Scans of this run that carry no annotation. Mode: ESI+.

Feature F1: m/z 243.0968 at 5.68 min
m/e;Rel. Int.
243.0979;100
121.0982;34
221.0658;34
225.1117;29
204.1385;28
207.1754;28
91.0796;26
208.0817;23
205.1293;22
177.1311;17

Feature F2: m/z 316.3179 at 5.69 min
m/e;Rel. Int.
316.3192;100
149.0602;13
260.1178;8
185.1104;8
135.1140;7
231.9993;7
309.1338;7
161.0355;7
205.1438;7
163.1641;6
168.0690;6
213.0930;6
74.9742;6
217.1800;6
191.0827;6
268.2569;6
195.1346;6
269.2782;6
275.8896;6
121.0698;5
279.2251;5
255.8723;5

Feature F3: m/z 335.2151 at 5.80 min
m/e;Rel. Int.
313.7457;100
333.2075;100
234.8487;96
309.1199;92
248.1756;87
292.9837;81
240.9577;77
333.1729;73
329.1280;69
288.0883;67
327.9951;65
291.1944;63
256.9975;62
269.1542;56
327.0622;54
256.9018;52

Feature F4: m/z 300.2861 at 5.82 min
m/e;Rel. Int.
282.2775;100
257.2447;22
252.2635;20
283.2767;18
244.2188;15
218.8257;14
284.2902;12
133.0606;11
244.1255;11
264.2685;11
278.7933;11
267.0945;9
134.8435;8
265.2727;8
258.2497;8
285.0592;8
247.0794;8
175.7935;7
253.2715;7
282.9294;7
151.1498;6
212.2078;6

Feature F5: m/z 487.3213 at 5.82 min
m/e;Rel. Int.
487.3232;100
227.0003;29
485.2809;28
251.1285;23
225.1598;22
137.1367;20
419.9123;20
440.1182;20
363.2275;19
420.2794;19
469.2800;18
338.9017;17
417.2654;17
199.1588;17
422.1340;17
485.3096;17
443.3183;16
471.3259;16
411.2377;15
411.1287;14
84.9944;10
484.1153;9

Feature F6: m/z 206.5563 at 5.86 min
m/e;Rel. Int.
93.8837;100
105.0374;81
195.0487;76
149.1014;70
197.0747;63
186.0432;60
180.8031;54
165.9856;49
98.0324;48
173.8173;37

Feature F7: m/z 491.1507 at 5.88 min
m/e;Rel. Int.
334.0972;100
149.0619;15
475.1021;14
249.0428;14
105.0321;10
336.0923;9
476.0972;9
345.0583;8
121.0435;7
277.2501;7
336.2176;7
160.9914;7
267.0619;6
177.0677;6
337.8838;6
338.1766;6
489.3325;6
132.0523;6
181.8885;6
348.1534;6
203.0567;6
427.3269;6

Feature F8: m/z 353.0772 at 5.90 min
m/e;Rel. Int.
311.1211;100
142.9457;36
105.0366;32
351.2130;32
331.3015;30
177.1710;28
307.1179;26
243.1996;25
96.9182;24
312.1323;24
150.0677;24
272.1797;20
165.0227;20
314.2288;19
351.1717;19
351.2426;18
337.2877;17
313.1642;15
150.9736;3
300.2436;3
312.2455;3

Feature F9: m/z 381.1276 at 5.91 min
m/e;Rel. Int.
381.1318;100
312.1333;12
311.1250;11
201.0256;9
191.9257;9
269.1772;9
305.0949;9
283.0534;9
282.2503;8
379.2993;8
221.1461;7
210.8561;7
370.8539;6
276.2040;6
315.1718;6
375.7916;5
377.7039;5
349.3468;5
343.1213;4
167.1029;4
135.0494;2
307.8825;1

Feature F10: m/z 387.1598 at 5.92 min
m/e;Rel. Int.
191.1077;100
323.1203;64
136.9200;49
154.9293;45
385.2997;43
245.1374;40
304.9837;37
369.2764;36
371.2142;36
133.0974;36
359.1350;36
237.1512;35
341.1265;35
173.0860;34
334.0972;34
305.1784;33
227.0694;32
377.1742;32
138.9279;31
172.9394;31
312.2282;31
346.1205;30

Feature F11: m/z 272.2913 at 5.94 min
m/e;Rel. Int.
272.2923;100
137.1250;28
257.2464;24
230.2263;22
134.9961;21
270.3148;21
253.1765;15
198.0285;7
198.0565;7
146.9824;5

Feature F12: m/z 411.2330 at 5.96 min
m/e;Rel. Int.
411.2322;100
301.1765;29
122.9340;15
302.1744;15
193.1351;15
149.1377;14
247.0604;13
372.6916;11
265.1915;11
243.1219;11
124.9459;10
109.1018;9
409.2097;9
156.0186;8
368.2478;6
407.2111;6
407.9102;6
409.3587;6
391.1545;5
409.3224;5
237.2520;4
240.8215;4

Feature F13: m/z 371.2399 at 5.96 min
m/e;Rel. Int.
193.0881;100
228.1350;86
369.0885;86
127.1077;74
147.1247;74
150.0579;70
332.1097;68
227.1261;65
369.2386;65
343.1098;64
189.1178;62
255.2327;61
333.1873;61
334.3041;59
288.2840;58
220.0166;55
171.0962;53
251.1094;50
336.2539;48
254.2415;45
256.2448;45
313.1323;45

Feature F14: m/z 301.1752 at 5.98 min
m/e;Rel. Int.
301.1758;100
284.2890;16
100.0845;10
239.1442;9
246.9760;8
142.0132;8
161.0960;8
257.2303;8
279.0889;8
299.1684;8
215.1841;7
285.3111;7
123.1106;7
191.0799;7
229.2638;7
203.1785;6
106.0877;5
279.1787;5
222.2275;4
282.2801;4
265.2142;4
190.9561;4

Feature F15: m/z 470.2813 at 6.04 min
m/e;Rel. Int.
445.2017;100
468.2155;96
315.1927;92
453.2887;92
310.1844;90
326.1376;90
405.2216;90
470.2763;90
199.1503;88
437.2334;88
467.2383;88
355.2189;87
435.3044;85
446.1387;85
350.3963;83
285.1196;81
155.1002;79
270.1902;79
335.1673;79
450.3230;75
468.2887;73
447.8766;71

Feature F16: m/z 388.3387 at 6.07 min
m/e;Rel. Int.
388.3429;100
245.0843;27
246.2291;24
269.2495;24
355.0577;22
191.1543;22
167.0363;21
311.8694;21
111.0564;21
353.1738;21
155.0903;20
344.1911;20
373.2338;20
351.3098;19
369.0391;19
232.0206;18
171.0599;18
270.2491;18
345.1962;18
368.0494;17
288.8658;16
364.1346;16

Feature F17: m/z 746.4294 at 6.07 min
m/e;Rel. Int.
746.4346;100
744.4147;36
743.9439;31
735.4430;28
199.1665;24
743.4373;24
680.3931;23
743.8123;23
679.9382;22
243.1096;22
165.0585;21
561.3773;19
735.9451;19
178.9212;19
550.3359;19
194.1544;18
697.3461;18
265.9669;18
277.2202;18
724.4357;18
742.2705;18
227.1983;17

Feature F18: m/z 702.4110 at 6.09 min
m/e;Rel. Int.
702.4073;100
699.9182;18
699.4083;13
699.0815;12
636.8823;10
133.0904;10
353.7500;10
131.0706;10
700.4313;10
574.2391;9
678.8693;9
700.7349;9
531.3863;9
637.6697;9
164.1163;8
659.6538;8
332.9555;8
681.0231;8
281.0943;8
338.3412;8
521.2496;8
565.3312;8

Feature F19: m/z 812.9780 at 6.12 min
m/e;Rel. Int.
812.9753;100
811.0096;20
809.9829;13
810.4615;13
778.4460;11
746.4358;9
203.0623;9
789.4018;8
228.1952;8
776.4260;8
709.3860;8
133.0881;8
273.1557;8
739.3881;8
742.3786;8
793.5678;8
680.9014;7
811.0165;7
811.4417;7
225.9937;7
295.1884;7
655.3462;7

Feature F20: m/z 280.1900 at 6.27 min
m/e;Rel. Int.
280.1928;100
224.1217;47
147.1175;22
248.2320;22
150.0859;21
263.2279;20
195.0818;19
152.1105;17
107.0452;15
208.2169;9
151.0030;7
224.7508;7

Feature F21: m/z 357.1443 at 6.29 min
m/e;Rel. Int.
357.1449;100
355.1490;67
174.0533;22
339.2569;22
339.2972;21
128.0732;20
339.1762;19
313.2485;18
316.1862;16
284.1021;16
169.2217;15
332.1822;14
247.0259;13
323.2217;13
355.2637;13
296.2870;12
355.3725;10
195.0983;9
352.9304;9
197.1833;7
202.0990;3

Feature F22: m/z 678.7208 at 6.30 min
m/e;Rel. Int.
678.7229;100
355.1490;51
663.8364;39
179.1421;39
634.6933;37
579.0134;36
635.6956;36
676.0817;36
387.2475;35
353.1660;34
662.6933;34
504.8042;34
658.9072;32
675.6833;32
184.0664;31
293.2184;31
606.0409;31
675.3212;31
675.7727;31
267.2048;31
230.0328;30
259.1715;30

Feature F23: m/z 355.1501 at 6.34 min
m/e;Rel. Int.
355.1549;100
228.9840;29
313.1750;26
314.1339;24
85.0074;24
279.2224;23
289.0792;23
292.8749;23
255.2204;21
309.2006;21
332.2046;21
238.7601;18
287.1940;18
313.2949;18
331.1938;18
333.2865;18
353.2377;17
335.9042;16
225.0495;15
328.1829;15
337.2808;15
195.8166;11

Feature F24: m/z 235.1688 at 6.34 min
m/e;Rel. Int.
235.1674;100
121.0984;34
132.0364;33
163.1541;26
152.8775;25
233.0780;25
203.0966;22
201.1160;21
227.7988;17
149.1331;9
105.0694;8

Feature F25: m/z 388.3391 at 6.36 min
m/e;Rel. Int.
388.3388;100
359.2063;16
349.1976;14
132.0977;13
169.0975;13
149.0235;12
152.1203;12
254.8005;12
323.1110;12
269.2488;11
236.9916;11
386.3904;11
158.1089;10
161.0986;10
272.2322;10
283.2612;9
350.8994;9
367.1487;9
301.2169;9
309.2247;9
349.0600;9
160.9774;8

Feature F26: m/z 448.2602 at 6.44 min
m/e;Rel. Int.
446.3841;100
446.2857;83
181.1162;66
365.1459;66
429.2832;66
446.2479;66
158.0613;65
445.2543;64
369.1421;57
384.1635;56
133.0972;52
400.7266;52
216.0960;51
445.7351;49
338.1947;48
379.1050;48
391.0522;48
438.0660;48
311.9325;45
372.2153;45
231.2056;44
394.2270;44

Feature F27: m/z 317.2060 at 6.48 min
m/e;Rel. Int.
317.2060;100
180.9046;50
305.7624;44
263.1987;41
85.0843;34
281.7353;32
266.1908;31
87.9314;30
301.1822;30
315.3374;30

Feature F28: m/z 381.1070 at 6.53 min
m/e;Rel. Int.
381.1064;100
297.2403;36
203.0055;25
131.0455;24
342.1703;24
298.2431;24
319.1875;24
379.1593;21
308.0498;17
308.1476;16

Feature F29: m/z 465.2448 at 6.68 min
m/e;Rel. Int.
385.2928;100
463.2713;24
386.2874;16
431.2318;14
383.1577;12
221.0718;11
293.2049;11
182.0844;11
247.1324;11
258.9921;11
303.0018;11
437.1916;11
283.2540;10
385.2018;10
401.1690;10
442.1997;10
462.7703;10
157.0570;9
195.1234;9
384.1323;9
355.0162;9
432.3733;9

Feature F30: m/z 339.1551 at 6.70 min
m/e;Rel. Int.
337.1066;100
301.1359;99
238.9719;66
263.0792;62
163.0780;58
319.2230;53
303.2998;48
337.6531;48
143.9385;47
221.1073;47
318.1322;47
88.0620;44
319.1874;44
298.2086;43
332.9735;37
311.1350;34
321.2460;34
257.1057;32
155.0357;30
337.0353;30
284.9548;29
251.0779;28

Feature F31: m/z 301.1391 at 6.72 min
m/e;Rel. Int.
301.1431;100
245.0655;43
237.7459;40
223.2494;37
149.1256;30
231.1028;27
258.2401;27
251.7786;25
241.9968;24
299.1823;24
285.2809;20
260.1819;14
252.1040;9

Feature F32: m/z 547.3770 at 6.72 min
m/e;Rel. Int.
547.3800;100
545.3291;33
543.9716;26
505.2786;24
369.1843;23
500.1512;22
444.2196;22
544.5938;22
545.0026;22
477.7556;21
544.3099;21
400.2567;20
247.0542;20
493.8726;19
541.2964;19
311.1913;19
407.1952;19
301.9462;17
408.1436;17
111.0795;17
528.6370;17
498.7411;16

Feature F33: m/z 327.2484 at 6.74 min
m/e;Rel. Int.
327.2490;100
161.0986;11
284.1257;9
150.0652;8
313.0937;8
252.2114;7
323.6550;7
220.0078;7
95.0870;6
325.2502;6
138.1360;6
251.1252;6
166.1778;5
175.1369;5
74.9501;5
325.2001;4
91.0796;4
192.8089;2

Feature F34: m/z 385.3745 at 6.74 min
m/e;Rel. Int.
385.3789;100
324.3245;70
383.2040;24
325.3265;19
248.2664;10
109.1330;9
323.6514;9
290.7088;8
360.1990;8
380.9636;8
309.0322;8
351.0448;8
137.1343;7
286.8126;7
294.2727;7
358.1885;7
297.6934;7
175.0658;6
339.1544;6
226.0565;6
276.9187;6
297.2712;6

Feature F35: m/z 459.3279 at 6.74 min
m/e;Rel. Int.
459.3267;100
457.2779;36
133.1202;12
299.1581;11
362.7268;11
373.7068;11
296.2769;11
457.3743;11
320.1804;10
128.1499;10
183.0930;10
400.9339;10
136.9269;9
122.1431;8
369.1574;8
385.2723;8
311.2159;8
424.2670;8
142.0536;8
172.9418;8
423.3737;7
281.2545;7

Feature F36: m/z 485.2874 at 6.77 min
m/e;Rel. Int.
485.2888;100
445.2188;25
483.2745;24
243.1716;18
446.2321;16
482.9551;16
233.0827;15
203.1246;15
279.1920;14
202.9614;14
209.1109;14
467.1908;14
482.8152;14
408.3435;13
383.1694;13
407.3357;13
483.3206;13
395.8964;12
475.3049;12
90.8992;12
411.2293;12
253.2682;11

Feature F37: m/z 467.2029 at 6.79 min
m/e;Rel. Int.
467.2045;100
465.0724;16
419.1905;16
448.2683;15
382.2661;14
242.9513;13
406.1756;13
464.3001;13
319.9738;13
339.1653;13
429.1141;13
261.1105;12
465.1582;12
355.0875;12
251.1599;11
300.1710;11
329.2144;11
445.1806;10
451.3371;10
452.3610;8
465.2956;7
356.0670;7

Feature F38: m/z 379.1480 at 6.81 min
m/e;Rel. Int.
379.1514;100
80.9338;12
139.9501;12
251.1630;12
331.1818;11
140.0278;10
277.7273;9
377.1968;6
225.0491;5
374.1069;5
377.0924;4

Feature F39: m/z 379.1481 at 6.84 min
m/e;Rel. Int.
379.1515;100
75.1104;12
377.1778;12
110.9747;12
376.2468;10
341.1699;10
358.1887;9
339.8991;9
319.1201;8
377.2628;8
349.6740;7
121.0589;7
308.1618;7
340.8722;6
377.2319;6
319.2232;5
112.9120;4
243.1531;3
286.9206;3

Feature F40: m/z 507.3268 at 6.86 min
m/e;Rel. Int.
507.3271;100
421.2140;16
435.2263;10
505.2169;10
121.1029;8
495.4139;7
155.0682;7
243.1100;7
364.2225;7
209.0854;7
447.0480;6
261.1882;6
440.1481;6
377.1397;6
484.1773;6
215.0911;6
309.2708;5
423.1494;5
505.2885;5
127.0372;5
419.1954;5
504.7965;5

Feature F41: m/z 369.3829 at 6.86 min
m/e;Rel. Int.
369.3830;100
325.3228;17
367.1494;17
315.7094;11
367.2385;11
227.1326;11
332.9052;10
300.9515;10
247.9784;10
238.1363;9
306.8673;9
324.3208;8
336.3057;8
295.1958;7
272.2820;6
103.1342;3

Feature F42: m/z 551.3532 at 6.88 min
m/e;Rel. Int.
551.3558;100
466.2508;12
536.5516;10
227.1443;8
218.0727;8
199.0915;7
466.3357;7
133.0790;6
261.1623;6
507.8459;6
358.6561;6
518.7673;6
171.0678;6
345.1631;6
184.1018;6
467.2473;6
156.0764;6
166.0907;6
226.9584;6
548.3098;6
287.1541;5
503.2564;5

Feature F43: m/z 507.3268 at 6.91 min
m/e;Rel. Int.
507.3298;100
309.2881;11
161.1440;9
321.6600;9
393.1686;9
210.9020;9
222.1474;9
428.3517;8
277.1704;8
270.9660;7
435.6656;7
487.7038;7
261.1298;7
452.3398;7
505.2784;7
201.9746;7
474.2034;7
504.4219;7
127.0347;7
133.0834;7
365.2328;7
193.0853;6

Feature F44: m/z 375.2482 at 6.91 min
m/e;Rel. Int.
375.2513;100
333.7148;16
203.1814;15
291.8671;14
373.3528;14
242.7931;13
243.1188;13
341.1990;12
145.9610;11
217.1359;10
356.1760;9
158.9634;9
162.1841;3
205.8798;3
216.8251;2

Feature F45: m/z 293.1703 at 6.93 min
m/e;Rel. Int.
293.1699;100
291.2112;16
233.1071;14
207.1469;13
220.9595;13
181.0466;12
291.1674;12
146.8207;12
209.0908;10
242.9792;6

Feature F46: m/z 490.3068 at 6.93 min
m/e;Rel. Int.
487.3539;100
490.3085;96
488.3488;27
324.1637;23
424.7591;23
283.2474;22
487.8138;22
199.1503;22
480.8188;22
331.1602;22
347.3330;21
424.2670;21
267.2310;20
394.2192;20
293.1859;19
335.9584;19
481.8100;18
217.1183;18
419.2232;18
432.7419;18
453.7676;17
475.3528;17

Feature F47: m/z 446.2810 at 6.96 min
m/e;Rel. Int.
446.2848;100
443.3472;14
444.3397;13
435.7781;9
413.2178;9
275.1695;8
283.7066;8
166.0932;7
315.1362;7
310.2845;7
444.4008;7
435.8065;7
265.1885;6
425.3256;6
443.8111;6
444.7778;6
169.1260;6
351.2054;6
355.2227;6
409.7618;6
285.0727;6
289.1601;6

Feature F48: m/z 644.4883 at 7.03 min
m/e;Rel. Int.
644.4913;100
506.9717;67
105.0612;58
642.4186;47
561.3729;46
284.2669;44
459.2696;44
629.9438;44
620.3586;43
335.2550;42
452.3277;42
608.3665;42
333.1084;41
563.2230;41
577.4253;41
607.3606;41
642.9736;41
627.4619;39
627.4999;39
141.9754;38
353.2189;38
435.3297;36

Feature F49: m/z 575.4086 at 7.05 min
m/e;Rel. Int.
575.4106;100
573.8390;13
573.3929;12
404.3009;9
554.3215;9
561.3304;9
336.1594;9
272.9653;8
527.2654;8
229.8279;8
522.6368;8
366.1277;8
510.6845;7
514.3974;7
274.0284;7
352.1834;7
363.2163;7
173.0572;7
485.1715;7
430.2698;7
302.0433;6
515.1470;6

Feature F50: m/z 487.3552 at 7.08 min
m/e;Rel. Int.
447.1594;100
280.8210;84
483.1657;82
484.7814;77
165.9882;75
295.9073;70
365.2523;70
485.4127;70
354.3457;68
451.3503;68
484.1725;67
433.3760;65
485.3513;65
467.1355;63
479.7942;63
269.2523;61
269.2817;61
420.4878;60
425.1985;58
482.0333;58
411.9769;56
465.1369;56

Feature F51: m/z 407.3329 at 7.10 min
m/e;Rel. Int.
407.3312;100
301.2783;43
239.1488;42
133.0860;29
133.9874;27
113.1299;26
141.9587;25
298.2328;25
318.1997;25
213.2237;23
257.2559;23
309.1477;23
238.1604;22
297.2546;22
221.1398;20
240.1580;20
177.1136;20
301.2548;20
363.3139;19
405.1991;19
297.2461;18
319.0737;18

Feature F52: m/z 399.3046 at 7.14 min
m/e;Rel. Int.
399.3066;100
311.2899;19
312.2908;14
353.0990;13
365.3510;12
383.3255;12
133.1019;12
202.0540;11
397.2443;11
255.2297;10
120.8444;10
323.1362;9
360.0708;9
383.8791;9
397.2757;9
335.1419;8
99.0816;8
229.7615;8
397.2912;8
179.9183;7
324.1674;7
108.0463;7

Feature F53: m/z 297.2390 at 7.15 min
m/e;Rel. Int.
297.2430;100
245.2432;34
283.2643;32
275.2553;31
160.8790;31
254.2957;29
191.1158;26
257.2455;24
258.2593;24
111.0816;24
294.2011;16
260.2623;8

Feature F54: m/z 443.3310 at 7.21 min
m/e;Rel. Int.
443.3328;100
441.1810;16
338.3338;8
230.1144;7
368.3319;7
273.1854;7
329.2397;6
125.0171;6
381.1306;6
425.4813;6
242.7528;6
211.0813;5
385.1629;5
433.7112;5
289.7458;5
138.0798;5
385.1980;5
256.2267;4
419.7368;4
366.7064;4
262.2052;4
440.2599;4

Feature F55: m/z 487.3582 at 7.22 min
m/e;Rel. Int.
487.3596;100
418.0910;8
255.2275;8
149.0211;7
485.2982;7
384.3040;7
149.0478;6
256.2257;6
398.1848;5
295.1815;5
403.2447;4
302.8495;4
468.3575;4
374.8889;4
470.3022;4
327.3104;4
231.2359;4
313.2627;4
421.1570;4
447.2408;4
416.6922;4
485.2675;4

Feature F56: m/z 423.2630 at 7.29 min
m/e;Rel. Int.
423.2675;100
421.2417;54
226.2872;40
250.1487;40
342.1265;36
249.1926;34
158.9937;32
227.8318;31
288.9268;31
375.8996;27
421.2023;26
337.1015;25
390.3405;25
403.2756;24
355.2717;23
268.9813;21
407.3080;21
412.2152;20
304.7682;18
363.1404;18
374.9740;17
420.8021;17

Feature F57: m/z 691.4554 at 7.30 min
m/e;Rel. Int.
691.4566;100
673.9521;21
427.2325;20
463.2603;20
377.2707;20
689.4672;18
630.3983;17
397.1968;16
189.1235;15
658.4075;15
172.1185;15
466.9720;15
479.3277;15
678.4135;15
688.4818;14
313.2947;14
688.4301;14
329.0775;14
405.3181;14
297.1445;13
146.0212;13
491.3461;13

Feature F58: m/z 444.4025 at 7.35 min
m/e;Rel. Int.
444.4057;100
311.2968;51
174.8763;16
226.9522;16
299.2518;15
353.7829;15
245.2743;13
287.2037;13
371.6895;12
412.2674;11
442.3255;11
255.2296;11
291.0890;11
177.0915;10
312.2917;10
354.0532;10
238.0284;9
301.1271;9
358.9989;9
442.4176;9
125.0661;8
367.9921;8

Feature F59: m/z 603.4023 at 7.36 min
m/e;Rel. Int.
603.4067;100
465.3687;15
149.0187;15
571.8331;15
163.0754;14
376.2042;14
516.8737;14
320.6792;13
490.9796;13
498.4034;13
410.8502;13
415.3080;13
535.2057;13
559.3276;13
565.3352;12
583.3128;12
357.2813;11
424.2548;11
215.1316;11
277.1307;11
337.1013;11
564.2101;11

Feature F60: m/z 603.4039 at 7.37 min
m/e;Rel. Int.
603.4081;100
121.1048;19
490.1992;19
533.3240;18
255.2358;18
180.1158;17
601.3903;15
261.0976;14
383.9997;14
601.4831;13
280.1540;11
428.2076;10
594.2610;9
495.4217;6
332.7775;2

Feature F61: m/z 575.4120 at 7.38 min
m/e;Rel. Int.
575.4147;100
397.3449;24
398.3516;18
131.0842;14
504.1115;13
105.0672;12
573.4808;12
495.3907;12
350.3068;12
531.9689;11
555.3758;11
490.1684;11
555.2960;10
540.3474;10
558.9462;10
572.8566;10
111.0774;9
523.3281;9
561.3486;9
572.4042;9
573.3712;9
250.1862;9

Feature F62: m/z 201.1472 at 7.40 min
m/e;Rel. Int.
201.1494;100
155.1002;44
145.1254;35
158.9585;32
178.9930;24

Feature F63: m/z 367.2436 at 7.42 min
m/e;Rel. Int.
367.2451;100
365.1354;33
365.2659;7
233.1010;5
163.0801;5
356.0070;5
201.1566;4
365.1940;4
171.8233;4
259.2453;4
365.0009;4
365.2214;4
306.2011;4
251.2672;4
345.2625;4
297.7930;4
261.9087;4
126.0228;4
237.1907;3
325.2216;3
114.1228;3
237.7520;3

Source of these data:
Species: Homo sapiens
Instrument: maXis
This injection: extract: ethanol-water (1:1); clinical group: healthy; material: skin swab; method: electrospray ionization (positive), C18 reverse phase, maXis Impact
Study: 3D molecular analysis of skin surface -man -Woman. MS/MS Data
